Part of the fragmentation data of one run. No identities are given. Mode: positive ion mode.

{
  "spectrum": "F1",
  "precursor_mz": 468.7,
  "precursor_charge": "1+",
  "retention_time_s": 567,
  "peakList": [[359.5,48],[373.5,50],[387.5,49],[391.6,58],[401.6,54],[405.6,71],[419.6,100],[433.6,64],[433.7,51],[451.6,74]]
}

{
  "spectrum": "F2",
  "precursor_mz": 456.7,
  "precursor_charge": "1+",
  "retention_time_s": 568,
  "peakList": [[331.4,41],[331.5,51],[349.5,44],[363.5,45],[377.5,40],[381.5,41],[391.6,71],[409.6,100],[409.6,80],[423.6,59]]
}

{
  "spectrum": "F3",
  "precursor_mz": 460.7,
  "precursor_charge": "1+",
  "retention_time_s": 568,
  "peakList": [[273.4,28],[319.4,29],[333.5,49],[351.5,43],[361.5,31],[365.5,34],[379.5,52],[393.5,52],[411.6,100],[425.6,35]]
}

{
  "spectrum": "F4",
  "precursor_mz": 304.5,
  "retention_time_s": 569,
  "peakList": [[81.2,30],[95.2,37],[173.3,100],[173.5,29],[191.3,97],[209.4,31],[223.4,97],[237.4,30],[269.4,28],[304.5,29]]
}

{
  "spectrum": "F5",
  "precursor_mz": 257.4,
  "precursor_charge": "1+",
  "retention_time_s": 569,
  "peakList": [[119.2,37],[123.2,27],[133.2,27],[147.3,62],[165.3,26],[175.3,49],[175.3,35],[193.3,56],[221.4,100],[239.4,45]]
}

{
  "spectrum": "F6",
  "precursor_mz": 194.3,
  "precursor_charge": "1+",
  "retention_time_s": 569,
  "peakList": [[92.1,9],[107.2,3],[117.2,2],[130.1,3],[135.2,12],[152.3,100],[173.5,3],[180.3,38],[194.3,38],[194.3,5]]
}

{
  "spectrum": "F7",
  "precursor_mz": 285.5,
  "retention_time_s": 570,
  "peakList": [[57.1,3],[95.2,3],[193.3,5],[207.3,3],[240.5,100],[243.3,16],[249.4,3],[271.3,7],[285.4,4],[285.6,48]]
}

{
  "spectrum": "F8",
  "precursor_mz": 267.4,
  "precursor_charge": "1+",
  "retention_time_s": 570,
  "peakList": [[107.2,100],[119.2,22],[137.2,49],[167.2,81],[193.3,77],[207.3,24],[207.3,30],[235.4,28],[249.4,34],[267.4,30]]
}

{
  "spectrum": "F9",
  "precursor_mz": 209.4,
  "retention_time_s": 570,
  "peakList": [[67.1,34],[81.2,42],[85.0,100],[93.2,33],[107.2,36],[133.2,31],[149.2,32],[149.3,31],[173.3,35],[209.4,49]]
}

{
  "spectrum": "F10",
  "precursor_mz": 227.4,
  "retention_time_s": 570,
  "peakList": [[81.2,49],[107.2,58],[121.2,44],[133.2,95],[149.2,46],[167.3,100],[173.3,75],[191.3,40],[195.3,46],[209.4,81]]
}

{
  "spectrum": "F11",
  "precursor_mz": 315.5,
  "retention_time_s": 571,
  "peakList": [[81.2,28],[111.2,27],[119.2,24],[123.2,25],[203.3,30],[221.4,100],[249.4,46],[251.4,33],[267.4,56],[315.7,60]]
}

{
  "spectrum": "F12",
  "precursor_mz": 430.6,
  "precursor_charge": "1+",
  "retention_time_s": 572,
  "peakList": [[303.4,47],[321.5,54],[335.5,36],[349.5,48],[353.5,50],[363.5,46],[363.5,34],[381.5,100],[381.6,31],[413.6,36]]
}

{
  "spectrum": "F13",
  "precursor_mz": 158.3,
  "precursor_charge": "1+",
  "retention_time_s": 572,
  "peakList": [[57.1,26],[102.2,37],[158.3,100]]
}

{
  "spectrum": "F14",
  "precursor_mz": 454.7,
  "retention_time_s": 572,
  "peakList": [[345.5,8],[377.5,11],[387.6,9],[405.6,17],[405.6,12],[419.6,9],[419.6,11],[437.6,14],[437.7,10],[454.7,100]]
}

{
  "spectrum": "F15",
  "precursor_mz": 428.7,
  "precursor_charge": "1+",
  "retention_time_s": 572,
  "peakList": [[301.4,55],[315.5,70],[319.5,45],[333.5,92],[351.5,49],[361.5,72],[379.5,61],[379.6,100],[393.6,77],[411.6,79]]
}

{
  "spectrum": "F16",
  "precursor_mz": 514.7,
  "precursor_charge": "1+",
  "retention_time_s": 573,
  "peakList": [[173.5,34],[389.5,27],[421.6,28],[435.6,32],[449.6,39],[464.7,100],[467.6,40],[467.7,54],[468.7,29],[481.7,35]]
}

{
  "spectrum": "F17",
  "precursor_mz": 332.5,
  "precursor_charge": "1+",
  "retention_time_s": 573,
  "peakList": [[111.2,46],[123.2,19],[187.3,18],[205.3,28],[215.3,20],[223.4,25],[233.3,39],[251.4,100],[252.4,13],[332.6,43]]
}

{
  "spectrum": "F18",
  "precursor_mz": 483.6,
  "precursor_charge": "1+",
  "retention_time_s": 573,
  "peakList": [[89.1,17],[93.2,16],[119.2,9],[133.2,8],[141.2,9],[147.3,10],[289.5,13],[435.6,15],[467.7,10],[483.6,100]]
}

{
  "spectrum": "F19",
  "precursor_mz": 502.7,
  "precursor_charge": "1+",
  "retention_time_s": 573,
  "peakList": [[173.5,49],[393.5,57],[407.6,55],[421.6,56],[435.6,65],[435.6,81],[453.6,100],[453.7,64],[454.6,46],[467.7,45]]
}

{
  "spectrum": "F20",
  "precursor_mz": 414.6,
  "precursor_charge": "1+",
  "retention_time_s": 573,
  "peakList": [[259.4,37],[287.4,46],[305.4,45],[319.5,58],[333.5,42],[337.5,40],[347.5,58],[365.5,100],[379.6,50],[397.6,46]]
}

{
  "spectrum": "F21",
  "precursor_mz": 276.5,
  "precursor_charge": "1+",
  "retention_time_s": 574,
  "peakList": [[107.2,8],[121.2,13],[139.2,13],[149.2,20],[167.3,100],[177.3,9],[181.3,7],[195.3,43],[213.3,37],[227.4,44]]
}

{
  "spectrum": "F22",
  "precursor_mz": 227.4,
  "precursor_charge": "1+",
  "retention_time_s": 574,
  "peakList": [[55.1,12],[93.2,12],[97.2,10],[107.2,9],[111.2,11],[121.2,23],[139.2,32],[149.2,19],[167.3,100],[195.3,15]]
}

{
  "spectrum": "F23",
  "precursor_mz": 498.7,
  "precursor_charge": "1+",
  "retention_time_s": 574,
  "peakList": [[373.5,67],[391.5,59],[405.6,76],[419.6,63],[423.6,66],[433.6,100],[451.6,90],[451.6,98],[465.6,49],[465.7,83]]
}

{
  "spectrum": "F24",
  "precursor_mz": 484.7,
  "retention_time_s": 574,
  "peakList": [[95.2,86],[277.5,47],[309.5,67],[375.5,48],[417.6,54],[435.6,100],[435.6,54],[449.7,61],[467.7,55],[484.6,49]]
}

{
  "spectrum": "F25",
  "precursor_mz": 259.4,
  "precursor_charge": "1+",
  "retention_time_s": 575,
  "peakList": [[107.2,11],[121.2,17],[131.2,9],[139.2,19],[149.2,22],[167.3,100],[177.3,9],[195.3,28],[213.3,24],[227.4,7]]
}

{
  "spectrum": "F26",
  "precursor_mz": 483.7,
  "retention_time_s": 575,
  "peakList": [[375.5,34],[389.5,33],[417.6,34],[417.6,30],[435.6,76],[435.6,38],[449.6,36],[449.7,28],[467.7,43],[483.6,100]]
}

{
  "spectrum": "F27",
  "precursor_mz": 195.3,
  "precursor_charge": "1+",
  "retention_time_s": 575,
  "peakList": [[55.1,61],[83.1,39],[93.2,42],[107.2,51],[111.2,46],[121.2,45],[139.2,52],[149.2,45],[167.3,100],[195.3,57]]
}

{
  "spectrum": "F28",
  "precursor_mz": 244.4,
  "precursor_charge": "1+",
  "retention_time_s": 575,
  "peakList": [[57.1,31],[62.1,23],[69.1,16],[71.2,17],[83.2,13],[149.3,32],[166.3,22],[167.3,15],[212.4,100],[244.5,99]]
}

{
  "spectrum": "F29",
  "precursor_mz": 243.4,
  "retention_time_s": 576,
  "peakList": [[81.2,26],[105.2,24],[119.2,18],[133.2,19],[147.3,94],[157.3,27],[165.3,44],[175.3,63],[193.3,100],[229.4,33]]
}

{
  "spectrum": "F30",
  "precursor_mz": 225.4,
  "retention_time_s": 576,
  "peakList": [[57.1,41],[91.1,26],[100.2,27],[133.2,27],[147.3,45],[151.3,44],[165.3,36],[193.3,34],[225.4,67],[225.4,100]]
}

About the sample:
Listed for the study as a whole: Synechococcus, environmental samples
Instrument: Orbitrap ID-X
Preparation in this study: Solid-phase extraction (PPL) of marine DOM and algal extracts; LC-MS/MS on Orbitrap ID-X, positive mode, data-dependent MS2.
Study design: Interlaboratory comparison of LC-MS analysis of marine dissolved organic matter and algal extracts. Samples include algal extracts (A), a mixture (M), and dilutions/mixtures thereof, with blanks and QC mixes measured in triplicate in positive mode.
Method: Orbitrap ID-X, positive mode, MS2
Extract: PPL solid-phase extraction
Project: DOM Interlab-LCMS 2021 - lab13
Repository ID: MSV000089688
